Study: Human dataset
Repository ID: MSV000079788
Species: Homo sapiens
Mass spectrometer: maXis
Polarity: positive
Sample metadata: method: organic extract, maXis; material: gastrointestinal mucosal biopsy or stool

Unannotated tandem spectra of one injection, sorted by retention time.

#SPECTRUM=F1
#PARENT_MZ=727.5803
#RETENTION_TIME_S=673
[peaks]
184.076; 100%
337.278; 44%
544.512; 35%
668.508; 33%
727.580; 19%
146.984; 18%
545.515; 16%
338.282; 12%
392.298; 12%
669.510; 11%
339.295; 10%
335.264; 8%
589.561; 8%
390.283; 7%
123.119; 5%
307.301; 5%
294.320; 5%
670.509; 5%
185.079; 5%
125.002; 4%
522.527; 4%
666.489; 4%
//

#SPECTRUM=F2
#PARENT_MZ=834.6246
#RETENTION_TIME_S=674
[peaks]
184.080; 100%
146.986; 16%
834.625; 13%
651.550; 12%
775.548; 11%
776.549; 9%
185.083; 6%
687.503; 5%
629.571; 4%
652.555; 4%
//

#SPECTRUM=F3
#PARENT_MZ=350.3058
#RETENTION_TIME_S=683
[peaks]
184.080; 100%
264.277; 28%
125.003; 17%
84.048; 9%
185.091; 9%
184.129; 8%
149.008; 7%
175.154; 6%
147.119; 6%
321.195; 6%
256.280; 6%
114.137; 6%
200.041; 6%
230.152; 6%
166.070; 6%
331.327; 6%
348.332; 6%
98.984; 6%
333.302; 6%
290.871; 5%
133.107; 5%
257.161; 5%
304.153; 5%
335.315; 5%
124.092; 5%
265.277; 5%
137.137; 4%
186.090; 4%
121.112; 4%
146.024; 4%
250.258; 4%
//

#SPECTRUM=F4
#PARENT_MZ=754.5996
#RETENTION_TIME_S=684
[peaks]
184.081; 100%
363.303; 40%
361.287; 30%
146.987; 25%
392.307; 18%
613.578; 15%
307.313; 12%
752.546; 11%
364.307; 10%
362.289; 9%
569.472; 9%
185.083; 7%
693.473; 6%
294.328; 6%
203.188; 6%
614.579; 6%
135.122; 5%
159.123; 5%
171.122; 5%
611.561; 5%
466.347; 4%
548.496; 4%
107.090; 4%
547.493; 4%
//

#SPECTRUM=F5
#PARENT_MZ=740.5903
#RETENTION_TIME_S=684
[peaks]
184.081; 100%
740.588; 19%
683.521; 9%
597.512; 7%
146.988; 7%
556.526; 6%
680.523; 5%
738.583; 5%
537.542; 4%
//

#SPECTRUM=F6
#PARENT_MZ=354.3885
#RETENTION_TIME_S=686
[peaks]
354.388; 100%
184.080; 39%
284.308; 34%
285.312; 7%
264.277; 6%
135.120; 4%
200.214; 3%
125.005; 3%
287.322; 3%
279.329; 3%
156.102; 3%
329.844; 3%
102.096; 3%
109.108; 2%
126.031; 2%
286.324; 2%
321.689; 2%
190.148; 2%
191.009; 2%
166.066; 2%
223.023; 2%
130.128; 2%
173.101; 2%
74.085; 2%
113.057; 2%
185.084; 2%
312.336; 2%
98.985; 2%
170.195; 2%
256.269; 2%
157.134; 2%
172.177; 2%
70.031; 2%
149.002; 2%
247.266; 2%
170.161; 2%
//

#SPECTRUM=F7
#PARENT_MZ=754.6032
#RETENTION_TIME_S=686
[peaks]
184.081; 100%
363.303; 34%
361.287; 20%
364.306; 15%
146.987; 11%
613.577; 11%
392.307; 10%
569.474; 9%
307.312; 7%
362.293; 7%
693.472; 6%
570.476; 6%
393.313; 6%
752.553; 6%
294.325; 6%
121.107; 5%
614.583; 5%
185.083; 5%
611.563; 4%
//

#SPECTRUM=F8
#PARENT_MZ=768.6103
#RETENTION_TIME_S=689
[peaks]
184.080; 100%
709.537; 14%
768.612; 14%
146.988; 11%
185.082; 7%
710.537; 6%
563.558; 6%
//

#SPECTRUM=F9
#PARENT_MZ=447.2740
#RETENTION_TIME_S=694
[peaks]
447.273; 100%
390.201; 21%
445.288; 16%
333.132; 14%
156.990; 14%
184.090; 11%
177.002; 11%
222.153; 10%
387.109; 10%
185.972; 10%
234.089; 10%
224.057; 10%
102.091; 9%
165.019; 9%
207.038; 9%
223.994; 9%
263.055; 9%
408.211; 9%
187.001; 9%
98.982; 9%
197.942; 9%
176.981; 9%
215.030; 9%
107.083; 9%
152.077; 9%
367.044; 9%
184.066; 8%
257.964; 8%
181.047; 8%
264.001; 8%
95.086; 8%
259.134; 8%
271.963; 8%
419.284; 8%
209.068; 8%
228.993; 8%
//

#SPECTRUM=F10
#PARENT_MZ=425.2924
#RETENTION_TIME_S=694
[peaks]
369.231; 100%
425.292; 71%
245.146; 68%
370.236; 28%
313.171; 24%
368.224; 17%
184.068; 15%
311.155; 15%
246.149; 13%
371.240; 11%
341.234; 11%
285.177; 10%
161.092; 9%
271.162; 9%
215.099; 9%
170.989; 9%
257.111; 7%
181.021; 7%
312.159; 6%
109.097; 6%
152.148; 6%
151.145; 6%
176.981; 6%
184.982; 5%
187.104; 5%
239.102; 5%
107.085; 5%
198.991; 5%
314.175; 5%
257.183; 5%
190.994; 5%
137.128; 4%
201.049; 4%
297.181; 4%
230.121; 4%
273.143; 4%
//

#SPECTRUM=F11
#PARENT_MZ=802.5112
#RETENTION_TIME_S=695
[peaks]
184.068; 100%
619.450; 11%
146.977; 11%
802.510; 9%
743.438; 9%
620.456; 7%
185.072; 6%
//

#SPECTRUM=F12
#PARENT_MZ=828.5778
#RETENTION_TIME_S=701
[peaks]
184.080; 100%
645.506; 28%
146.987; 27%
828.577; 27%
769.503; 17%
646.510; 15%
770.504; 11%
304.102; 7%
489.367; 7%
500.326; 6%
185.083; 6%
388.200; 5%
623.524; 5%
337.285; 4%
//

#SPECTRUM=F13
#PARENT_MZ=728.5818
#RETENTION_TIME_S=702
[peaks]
184.080; 100%
337.285; 41%
264.277; 13%
339.300; 13%
589.571; 12%
392.307; 12%
338.288; 11%
590.578; 10%
306.292; 5%
123.120; 5%
340.300; 4%
121.105; 4%
//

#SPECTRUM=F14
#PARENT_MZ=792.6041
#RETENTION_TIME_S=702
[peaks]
184.080; 100%
605.570; 41%
606.573; 24%
146.986; 8%
185.082; 6%
607.575; 6%
352.296; 5%
733.539; 5%
//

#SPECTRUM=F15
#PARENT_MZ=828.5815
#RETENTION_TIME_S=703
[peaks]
184.081; 100%
645.509; 20%
146.988; 18%
828.580; 16%
769.503; 13%
646.510; 9%
770.508; 6%
304.102; 5%
185.084; 5%
388.199; 5%
505.369; 5%
489.373; 5%
125.005; 4%
500.330; 4%
//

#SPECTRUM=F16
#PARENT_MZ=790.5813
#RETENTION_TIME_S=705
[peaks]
184.080; 100%
605.569; 34%
606.573; 18%
185.082; 10%
146.987; 6%
//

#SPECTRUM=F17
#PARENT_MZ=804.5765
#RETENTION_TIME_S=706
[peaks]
184.080; 100%
146.987; 13%
621.504; 10%
804.576; 7%
745.500; 6%
622.508; 4%
//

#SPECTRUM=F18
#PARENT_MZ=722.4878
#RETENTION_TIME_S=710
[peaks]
184.068; 100%
359.246; 36%
185.072; 11%
364.250; 9%
360.249; 9%
720.565; 7%
279.259; 6%
201.160; 5%
361.259; 5%
131.080; 4%
328.255; 4%
266.275; 4%
//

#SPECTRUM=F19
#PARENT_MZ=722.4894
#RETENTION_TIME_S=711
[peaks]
184.068; 100%
359.247; 33%
364.252; 10%
360.251; 9%
185.072; 8%
279.261; 8%
266.277; 6%
720.564; 4%
159.111; 4%
//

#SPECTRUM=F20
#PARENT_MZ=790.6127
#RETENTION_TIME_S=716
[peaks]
184.086; 100%
605.592; 53%
606.595; 26%
185.089; 13%
607.599; 6%
146.991; 4%
735.580; 4%
339.314; 4%
//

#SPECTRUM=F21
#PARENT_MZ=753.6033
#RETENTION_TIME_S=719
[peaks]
184.079; 100%
363.300; 15%
570.540; 13%
361.283; 13%
694.530; 11%
146.986; 9%
392.303; 8%
571.542; 7%
753.608; 6%
337.285; 6%
125.003; 5%
307.310; 5%
364.305; 5%
185.081; 5%
362.290; 5%
613.574; 4%
//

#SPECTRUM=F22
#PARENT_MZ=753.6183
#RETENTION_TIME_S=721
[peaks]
184.082; 100%
146.989; 22%
363.306; 20%
570.549; 16%
361.294; 14%
571.496; 12%
694.548; 11%
695.497; 9%
392.309; 8%
549.515; 8%
337.290; 7%
571.552; 6%
753.622; 6%
362.297; 5%
185.086; 5%
696.498; 5%
294.333; 4%
609.548; 4%
572.503; 4%
//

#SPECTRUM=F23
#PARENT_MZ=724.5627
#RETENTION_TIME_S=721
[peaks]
184.082; 100%
337.290; 77%
185.085; 37%
146.989; 25%
359.275; 23%
338.294; 22%
339.304; 20%
523.494; 19%
583.540; 16%
545.485; 16%
669.475; 16%
361.289; 15%
157.107; 15%
290.296; 15%
584.538; 14%
119.090; 12%
186.084; 12%
360.283; 12%
307.315; 12%
107.088; 11%
121.105; 11%
389.282; 11%
95.090; 11%
147.121; 11%
105.076; 10%
392.310; 10%
286.270; 9%
125.005; 9%
303.288; 9%
580.567; 9%
585.550; 8%
159.121; 8%
724.566; 8%
97.069; 7%
96.096; 7%
388.278; 7%
//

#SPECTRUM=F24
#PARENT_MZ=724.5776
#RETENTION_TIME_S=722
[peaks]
184.087; 100%
337.299; 80%
146.992; 31%
583.552; 16%
185.089; 15%
359.289; 14%
587.582; 13%
364.285; 11%
263.258; 11%
545.490; 11%
523.504; 10%
360.288; 10%
279.290; 10%
388.287; 9%
390.309; 8%
721.640; 8%
135.126; 8%
311.285; 8%
669.508; 8%
339.313; 8%
239.253; 7%
338.297; 7%
164.021; 7%
584.540; 7%
392.325; 6%
335.282; 6%
582.540; 6%
140.159; 6%
361.297; 6%
580.576; 6%
306.304; 6%
95.093; 5%
206.213; 5%
294.335; 5%
280.286; 5%
149.145; 5%
//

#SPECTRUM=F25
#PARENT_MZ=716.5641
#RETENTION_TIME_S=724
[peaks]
575.535; 100%
184.084; 66%
576.535; 43%
577.544; 14%
339.308; 13%
239.249; 12%
263.250; 7%
306.294; 7%
313.291; 6%
340.314; 5%
123.124; 5%
337.293; 5%
282.293; 4%
//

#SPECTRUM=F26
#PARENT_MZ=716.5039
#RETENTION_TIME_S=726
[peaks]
575.488; 100%
576.491; 36%
184.068; 16%
577.495; 13%
239.231; 6%
263.231; 5%
313.264; 4%
306.271; 4%
//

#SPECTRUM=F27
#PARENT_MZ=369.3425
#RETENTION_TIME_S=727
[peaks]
147.113; 100%
161.129; 73%
369.341; 37%
135.113; 36%
175.144; 28%
105.068; 28%
119.083; 27%
109.099; 26%
149.129; 23%
215.174; 22%
133.098; 21%
201.159; 15%
95.083; 15%
107.083; 14%
123.114; 13%
173.128; 12%
189.159; 12%
159.113; 12%
163.144; 12%
145.097; 11%
259.235; 11%
121.099; 10%
148.116; 10%
229.191; 10%
243.205; 9%
273.249; 9%
187.143; 9%
217.191; 9%
203.175; 8%
162.133; 8%
247.234; 7%
131.082; 7%
137.128; 7%
219.205; 7%
151.144; 6%
287.264; 6%
//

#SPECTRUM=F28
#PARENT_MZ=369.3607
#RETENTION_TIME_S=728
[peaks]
147.120; 100%
161.136; 69%
135.120; 43%
369.360; 42%
175.153; 39%
109.104; 37%
105.072; 31%
119.089; 29%
149.136; 26%
133.105; 25%
107.088; 22%
121.104; 20%
159.120; 19%
123.119; 19%
215.184; 17%
95.087; 16%
201.169; 14%
148.124; 13%
173.136; 12%
187.152; 12%
145.104; 12%
203.184; 11%
229.200; 11%
162.140; 10%
243.217; 9%
131.089; 8%
189.168; 8%
259.248; 8%
137.134; 7%
163.153; 7%
217.200; 7%
233.233; 6%
151.149; 6%
247.249; 6%
91.057; 6%
193.199; 6%
//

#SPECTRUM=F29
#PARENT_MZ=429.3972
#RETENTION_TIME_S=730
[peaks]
165.101; 100%
177.101; 24%
191.118; 22%
429.397; 20%
163.121; 16%
166.104; 16%
205.134; 16%
149.105; 15%
233.168; 7%
137.104; 7%
175.120; 7%
303.245; 6%
177.139; 6%
178.105; 6%
219.152; 6%
206.137; 5%
135.087; 5%
275.219; 5%
187.124; 5%
201.139; 5%
145.109; 4%
192.122; 4%
//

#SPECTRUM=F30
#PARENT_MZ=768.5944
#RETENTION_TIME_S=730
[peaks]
184.085; 100%
625.555; 39%
626.557; 20%
339.309; 19%
627.563; 5%
185.087; 5%
340.313; 5%
//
